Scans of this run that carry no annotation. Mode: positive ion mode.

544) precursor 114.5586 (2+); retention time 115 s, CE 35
Medium: 71.530, 80.035, 83.038, 91.543, 100.025
Strong: 71.030, 74.061, 74.097, 82.538, 94.045

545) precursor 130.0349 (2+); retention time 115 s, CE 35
Medium: 71.941, 77.501, 89.009, 95.511, 98.516, 153.993
Strong: 86.506, 98.014, 109.522, 112.967

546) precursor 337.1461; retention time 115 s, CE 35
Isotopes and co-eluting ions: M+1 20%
Medium: 279.093
Strong: 59.061

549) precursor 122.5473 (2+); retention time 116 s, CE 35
Medium: 91.863, 99.532, 102.034, 111.039, 122.547
Strong: 56.966, 79.018, 80.948, 88.024, 90.526

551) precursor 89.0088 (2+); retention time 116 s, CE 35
Medium: 70.586, 82.144, 91.123, 93.801, 100.692, 131.224, 158.959, 159.071
Strong: 72.045, 91.864

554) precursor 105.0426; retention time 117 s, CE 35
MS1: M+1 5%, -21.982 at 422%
Medium: 87.659
Strong: 64.016

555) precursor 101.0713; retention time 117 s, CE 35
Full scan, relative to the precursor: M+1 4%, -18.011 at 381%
Strong: 60.045

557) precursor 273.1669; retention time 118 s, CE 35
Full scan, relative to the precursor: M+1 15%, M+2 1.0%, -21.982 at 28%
Weak: 64.016
Strong: 273.167

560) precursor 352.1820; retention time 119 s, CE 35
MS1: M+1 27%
Medium: 279.093
Strong: 74.097

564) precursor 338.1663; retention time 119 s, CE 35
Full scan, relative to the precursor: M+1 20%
Weak: 130.933, 148.943, 171.959
Medium: 219.057, 280.096
Strong: 59.061, 60.081, 279.093

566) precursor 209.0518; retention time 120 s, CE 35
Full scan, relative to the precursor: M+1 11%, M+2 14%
Weak: 187.056
Medium: 103.983, 121.993, 126.999, 140.004, 209.052
Strong: 145.009, 163.020, 168.025, 186.036

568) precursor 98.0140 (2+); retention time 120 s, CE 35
Weak: 70.066
Medium: 87.655
Strong: 57.045

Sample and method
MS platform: Thermo Q Exactive Orbitrap
Study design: Retinal metabolite changes in transgenic Xenopus laevis after optic nerve crush injury, compared with sham surgery and uninjured contralateral controls. Retinas were sampled 12 and 27 days after injury, with pooled retinas per sample.
Sample: run type: blank
Project: Metabolomic analysis of Axon Regeneration in Xenopus laevis Retina
Repository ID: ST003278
